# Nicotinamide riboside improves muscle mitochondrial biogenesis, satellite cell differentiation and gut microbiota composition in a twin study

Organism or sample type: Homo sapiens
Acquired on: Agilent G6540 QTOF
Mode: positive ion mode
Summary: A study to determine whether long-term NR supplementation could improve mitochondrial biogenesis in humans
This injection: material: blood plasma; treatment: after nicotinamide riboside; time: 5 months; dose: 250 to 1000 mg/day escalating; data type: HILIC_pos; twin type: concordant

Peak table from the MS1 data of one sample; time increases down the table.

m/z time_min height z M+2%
496.420 3.97 1.9e3 - -
223.217 3.97 7.2e2 - -
281.090 3.97 5.7e2 - -
358.093 3.97 5.6e2 - -
213.196 3.97 5.2e2 - -
210.159 3.97 5.2e2 - -
114.065 3.97 4.9e2 - -
280.240 3.97 4.1e2 - -
122.063 3.98 1.9e3 - -
139.123 3.98 1.4e3 - -
391.341 3.98 6.0e2 - -
498.402 3.98 4.3e2 - -
440.380 3.98 4.0e2 - -
364.341 3.99 1.5e3 - -
227.174 3.99 1.3e3 - -
243.288 3.99 9.0e2 - -
266.222 3.99 8.5e2 - -
153.138 3.99 4.1e2 - -
109.076 3.99 4.0e2 - -
708.497 3.99 3.9e2 - -
428.380 3.99 3.8e2 - -
136.112 4.00 1.1e3 - -
391.284 4.00 9.3e2 - -
497.425 4.00 8.1e2 - -
378.324 4.00 6.6e2 - -
199.132 4.00 6.4e2 - -
557.446 4.00 5.8e2 - -
139.051 4.00 4.5e2 - -
114.092 4.01 4.5e2 - -
702.526 4.01 4.1e2 - -
702.536 4.02 6.2e2 - -
394.314 4.02 4.7e2 - -
125.090 4.02 3.7e2 - -
395.356 4.03 1.3e3 - -
227.154 4.04 5.7e2 - -
300.201 4.04 4.4e2 - -
118.444 4.05 7.6e2 - -
273.121 4.06 1.8e3 - -
261.181 4.06 1.4e3 - -
181.169 4.06 5.1e2 - -
396.362 4.06 3.8e2 - -
223.152 4.07 5.5e2 - -
601.469 4.07 5.3e2 - -
84.081 4.08 1.6e3 - -
226.159 4.09 1.2e3 - -
363.310 4.09 4.8e2 - -
148.112 4.09 3.7e2 - -
174.123 4.10 1.2e3 - -
615.491 4.10 5.1e2 - -
181.133 4.10 4.2e2 - -
408.331 4.10 3.8e2 - -
143.118 4.11 1.0e3 - -
453.344 4.11 4.5e2 - -
208.133 4.11 4.2e2 - -
356.078 4.11 3.8e2 - -
157.170 4.12 4.9e2 - -
309.229 4.12 4.1e2 - -
325.199 4.12 3.9e2 - -
242.222 4.13 8.0e2 - -
276.196 4.13 7.3e2 - -
122.053 4.13 7.0e2 - -
158.067 4.13 5.2e2 - -
80.948 4.13 5.1e2 - -
422.346 4.13 5.1e2 - -
344.226 4.13 4.5e2 - -
257.224 4.13 4.2e2 - -
146.092 4.14 7.1e2 - -
280.238 4.14 4.2e2 - -
212.144 4.15 1.1e3 - -
679.510 4.15 9.2e2 - -
382.379 4.15 6.0e2 - -
155.118 4.15 5.6e2 - -
197.128 4.16 5.3e2 - -
153.102 4.16 4.3e2 - -
175.144 4.17 1.2e3 - -
239.148 4.17 1.1e3 - -
185.165 4.17 4.6e2 - -
234.223 4.17 4.2e2 - -
428.385 4.17 4.2e2 - -
454.376 4.17 3.7e2 - -
151.096 4.18 2.1e3 - -
175.108 4.18 1.9e3 - -
175.072 4.18 1.6e3 - -
336.312 4.18 8.2e2 - -
210.160 4.18 7.9e2 - -
724.506 4.18 6.4e2 - -
262.254 4.18 5.7e2 - -
333.300 4.18 4.7e2 - -
283.172 4.18 4.6e2 - -
295.213 4.18 4.1e2 - -
497.426 4.19 5.5e2 - -
195.187 4.19 4.4e2 - -
585.476 4.19 4.4e2 - -
125.070 4.19 4.3e2 - -
139.050 4.19 4.3e2 - -
195.185 4.20 5.4e2 - -
246.108 4.21 9.0e2 - -
203.064 4.21 7.4e2 - -
496.340 4.21 5.9e2 - -
312.160 4.21 5.5e2 - -
258.109 4.22 1.4e3 - -
384.347 4.22 1.2e3 - -
103.054 4.22 1.1e3 - -
129.102 4.22 1.1e3 - -
266.221 4.22 5.8e2 - -
210.051 4.22 5.8e2 - -
585.129 4.22 4.6e2 - -
226.024 4.22 4.3e2 - -
131.049 4.23 1.9e3 - -
309.224 4.23 5.5e2 - -
828.535 4.24 8.0e2 1 -
158.069 4.24 7.3e2 - -
557.442 4.24 5.9e2 - -
126.066 4.24 5.2e2 - -
170.129 4.24 5.0e2 - -
538.538 4.24 4.7e2 - -
350.290 4.24 4.3e2 - -
169.132 4.24 3.8e2 - -
228.196 4.25 2.1e3 - -
196.146 4.25 6.1e2 - -
615.486 4.25 5.1e2 - -
358.091 4.25 3.7e2 - -
251.184 4.27 9.3e2 - -
498.401 4.27 4.1e2 - -
90.935 4.27 3.8e2 - -
537.535 4.28 1.0e3 - -
428.337 4.28 9.7e2 1 -
239.150 4.28 9.7e2 - -
289.293 4.28 5.6e2 - -
356.075 4.28 4.2e2 - -
168.123 4.29 8.8e2 - -
392.290 4.29 5.2e2 - -
365.341 4.29 5.0e2 - -
364.141 4.29 4.8e2 - -
337.142 4.30 1.7e3 - -
312.156 4.30 1.0e3 - -
181.133 4.30 5.6e2 - -
381.339 4.30 4.5e2 - -
584.472 4.31 1.2e3 - -
794.547 4.31 1.0e3 1 -
394.165 4.31 8.0e2 - -
600.468 4.31 8.0e2 - -
172.097 4.31 6.7e2 - -
156.114 4.31 6.5e2 - -
243.134 4.31 6.1e2 - -
566.568 4.31 4.3e2 - -
176.139 4.32 7.8e2 - -
408.181 4.32 6.7e2 - -
424.201 4.32 5.4e2 - -
223.217 4.32 4.7e2 - -
469.435 4.33 6.1e2 - -
454.371 4.33 4.6e2 - -
295.213 4.33 4.3e2 - -
202.119 4.34 1.8e3 - -
115.055 4.34 1.7e3 - -
249.135 4.34 1.3e3 - -
196.024 4.34 8.0e2 - -
122.095 4.34 7.9e2 - -
446.135 4.34 6.6e2 - -
378.325 4.34 6.4e2 - -
598.255 4.34 5.4e2 - -
402.098 4.34 5.2e2 - -
160.075 4.34 4.6e2 - -
377.097 4.34 4.1e2 - -
473.135 4.34 4.0e2 - -
283.074 4.34 3.7e2 - -
249.062 4.35 2.0e3 - -
170.060 4.35 1.6e3 - -
117.058 4.35 1.6e3 - -
142.065 4.35 1.4e3 - -
432.120 4.35 9.8e2 - -
218.093 4.35 9.6e2 - -
475.131 4.35 7.7e2 - -
867.541 4.35 7.6e2 1 -
688.168 4.35 7.0e2 - -
565.566 4.35 6.7e2 - -
430.161 4.35 5.6e2 - -
416.146 4.35 4.4e2 - -
197.131 4.35 3.8e2 - -
265.034 4.36 1.2e3 - -
375.099 4.36 1.0e3 - -
247.048 4.36 8.7e2 - -
157.076 4.36 8.4e2 - -
136.076 4.36 7.3e2 - -
175.085 4.36 5.1e2 - -
385.352 4.36 5.0e2 - -
491.106 4.36 4.8e2 - -
94.065 4.36 3.7e2 - -
359.123 4.37 1.0e3 - -
520.056 4.37 8.1e2 - -
702.161 4.37 6.5e2 1 -
115.086 4.38 1.4e3 - -
114.056 4.39 1.1e3 - -
193.142 4.39 7.5e2 - -
272.231 4.39 5.5e2 - -
122.054 4.40 7.4e2 - -
541.450 4.40 5.4e2 - -
226.179 4.40 5.1e2 - -
182.082 4.40 4.4e2 - -
103.955 4.41 2.0e3 - -
72.081 4.41 7.9e2 - -
223.153 4.41 6.9e2 - -
198.159 4.41 4.7e2 - -
309.226 4.41 4.4e2 - -
280.239 4.41 3.7e2 - -
59.060 4.42 7.2e2 - -
300.199 4.42 4.9e2 - -
299.138 4.42 3.9e2 - -
336.312 4.43 7.6e2 - -
156.112 4.43 7.3e2 - -
227.175 4.43 7.1e2 - -
131.088 4.43 4.9e2 - -
428.381 4.43 4.9e2 - -
708.492 4.43 4.7e2 - -
333.299 4.44 5.8e2 - -
90.935 4.44 4.4e2 - -
128.081 4.44 4.1e2 - -
375.096 4.45 5.8e2 - -
171.148 4.45 5.6e2 - -
351.328 4.45 5.4e2 - -
195.186 4.45 5.1e2 - -
615.485 4.45 5.0e2 - -
295.209 4.45 5.0e2 - -
234.220 4.45 4.6e2 - -
707.489 4.46 8.1e2 - -
391.341 4.46 7.5e2 - -
702.533 4.46 4.2e2 - -
382.379 4.47 9.0e2 - -
312.325 4.47 6.7e2 - -
224.176 4.47 4.4e2 - -
109.076 4.48 6.6e2 - -
276.198 4.48 5.9e2 - -
256.173 4.48 5.8e2 - -
358.091 4.48 5.1e2 - -
96.922 4.48 4.5e2 - -
89.060 4.48 4.3e2 - -
263.139 4.49 1.8e3 - -
378.323 4.49 6.1e2 - -
102.090 4.49 5.7e2 - -
272.234 4.49 4.8e2 - -
192.138 4.50 2.0e3 - -
391.284 4.50 1.4e3 - -
202.119 4.50 9.8e2 - -
237.169 4.50 6.7e2 - -
513.418 4.51 6.5e2 - -
497.423 4.51 5.9e2 - -
354.339 4.51 4.4e2 - -
242.222 4.52 7.0e2 - -
241.153 4.52 5.8e2 - -
209.140 4.52 5.4e2 - -
210.163 4.52 5.0e2 - -
111.091 4.52 4.7e2 - -
160.036 4.53 1.8e3 - -
176.011 4.53 7.7e2 - -
469.433 4.53 5.7e2 - -
571.455 4.53 5.6e2 1 -
282.278 4.53 4.6e2 - -
378.318 4.53 4.4e2 - -
408.182 4.53 4.4e2 - -
196.106 4.54 1.2e3 - -
644.396 4.54 8.9e2 - -
363.308 4.54 6.7e2 - -
145.985 4.54 6.1e2 - -
275.100 4.54 5.7e2 - -
257.223 4.54 5.3e2 - -
208.133 4.54 5.3e2 - -
394.167 4.54 4.8e2 - -
794.543 4.55 1.1e3 - -
115.086 4.55 6.7e2 - -
142.096 4.56 7.8e2 - -
316.321 4.57 7.3e2 - -
295.212 4.58 5.7e2 - -
223.216 4.58 4.7e2 - -
365.343 4.58 3.9e2 - -
199.129 4.59 7.1e2 - -
174.124 4.59 6.6e2 - -
181.134 4.59 5.1e2 - -
155.081 4.59 4.8e2 - -
364.139 4.59 4.3e2 - -
300.204 4.59 4.2e2 - -
289.291 4.59 4.2e2 - -
239.149 4.60 1.1e3 - -
157.133 4.60 6.8e2 - -
276.195 4.60 6.7e2 - -
409.370 4.60 6.0e2 - -
381.343 4.60 5.1e2 - -
435.320 4.60 4.7e2 - -
173.078 4.60 4.4e2 - -
358.092 4.60 4.3e2 - -
105.954 4.61 8.9e2 - -
130.049 4.61 8.6e2 - -
244.191 4.61 8.4e2 - -
180.049 4.61 6.2e2 - -
453.397 4.61 5.1e2 - -
240.149 4.61 4.6e2 - -
181.169 4.61 4.3e2 - -
175.144 4.62 1.8e3 - -
336.314 4.62 8.1e2 - -
428.387 4.62 7.6e2 - -
538.535 4.62 6.7e2 - -
168.124 4.62 6.6e2 - -
211.142 4.62 5.2e2 - -
176.142 4.62 4.5e2 - -
256.174 4.62 3.7e2 - -
107.069 4.62 3.7e2 - -
266.222 4.63 6.0e2 - -
283.175 4.63 5.9e2 - -
392.288 4.63 5.5e2 - -
229.194 4.63 5.4e2 - -
262.254 4.63 4.6e2 - -
158.068 4.64 1.3e3 - -
222.112 4.64 6.8e2 - -
513.419 4.64 4.3e2 - -
285.299 4.64 4.2e2 - -
224.129 4.65 1.2e3 - -
382.378 4.65 8.7e2 - -
708.499 4.65 6.0e2 - -
496.419 4.66 1.5e3 - -
80.947 4.66 1.1e3 - -
241.155 4.66 8.9e2 - -
272.232 4.66 7.2e2 - -
197.128 4.66 4.2e2 - -
212.146 4.67 1.0e3 - -
413.262 4.67 7.8e2 - -
406.333 4.67 5.0e2 - -
160.036 4.68 5.0e2 - -
1144.775 4.69 1.1e3 - -
355.280 4.69 1.1e3 - -
1315.243 4.69 4.6e2 - -
1519.705 4.70 7.5e2 - -
487.356 4.70 7.2e2 - -
1112.788 4.70 4.1e2 - -
975.810 4.71 9.4e2 - -
413.323 4.71 7.1e2 - -
1077.289 4.71 6.7e2 - -
473.344 4.71 6.1e2 - -
1145.281 4.71 5.6e2 - -
399.306 4.72 1.3e3 - -
772.854 4.72 5.1e2 - -
975.307 4.72 4.7e2 - -
304.102 4.73 1.7e3 - -
1247.760 4.73 1.0e3 - -
457.348 4.73 7.6e2 - -
501.374 4.73 4.7e2 - -
91.980 4.74 1.4e3 - -
1587.198 4.74 5.0e2 - -
77.072 4.74 4.9e2 - -
976.808 4.74 4.4e2 - -
443.332 4.75 1.3e3 - -
940.815 4.75 1.1e3 - -
736.852 4.75 6.4e2 - -
1451.222 4.75 6.3e2 2 -
369.295 4.75 6.3e2 - -
1009.304 4.75 5.5e2 - -
517.367 4.75 4.8e2 - -
531.380 4.75 4.5e2 - -
1213.763 4.75 4.4e2 - -
839.338 4.75 4.4e2 - -
1552.698 4.76 9.3e2 - -
1179.273 4.76 9.2e2 2 -
1280.748 4.76 9.2e2 - -
65.603 4.76 6.3e2 - -
385.290 4.76 5.5e2 - -
261.129 4.76 4.6e2 - -
92.981 4.76 4.0e2 - -
704.866 4.76 4.0e2 - -
1008.803 4.77 1.3e3 - -
1043.802 4.77 1.2e3 - -
804.840 4.77 8.4e2 - -
429.316 4.77 7.3e2 - -
1383.235 4.77 6.1e2 2 -
1417.224 4.77 5.7e2 - -
1247.254 4.77 5.7e2 - -
1586.692 4.78 2.1e3 1 -
839.835 4.78 1.2e3 1 -
1212.762 4.78 1.2e3 - -
1416.722 4.78 1.1e3 - -
1484.712 4.78 1.1e3 - -
872.828 4.78 1.1e3 - -
1349.243 4.78 7.0e2 - -
1553.209 4.78 5.5e2 - -
1043.296 4.78 5.5e2 - -
1281.261 4.78 5.4e2 - -
1213.263 4.78 5.1e2 - -
1485.213 4.78 4.1e2 - -
153.138 4.78 3.9e2 - -
1348.737 4.79 1.3e3 - -
771.850 4.79 8.9e2 - -
1519.206 4.79 6.0e2 - -
245.135 4.79 5.1e2 - -
1316.750 4.79 4.9e2 - -
907.321 4.79 4.5e2 - -
941.319 4.79 4.4e2 - -
1077.796 4.79 3.9e2 - -
341.262 4.79 3.8e2 - -
250.177 4.80 1.1e3 - -
310.307 4.80 6.1e2 - -
1111.284 4.80 5.6e2 - -
215.123 4.80 5.2e2 - -
201.107 4.80 4.9e2 - -
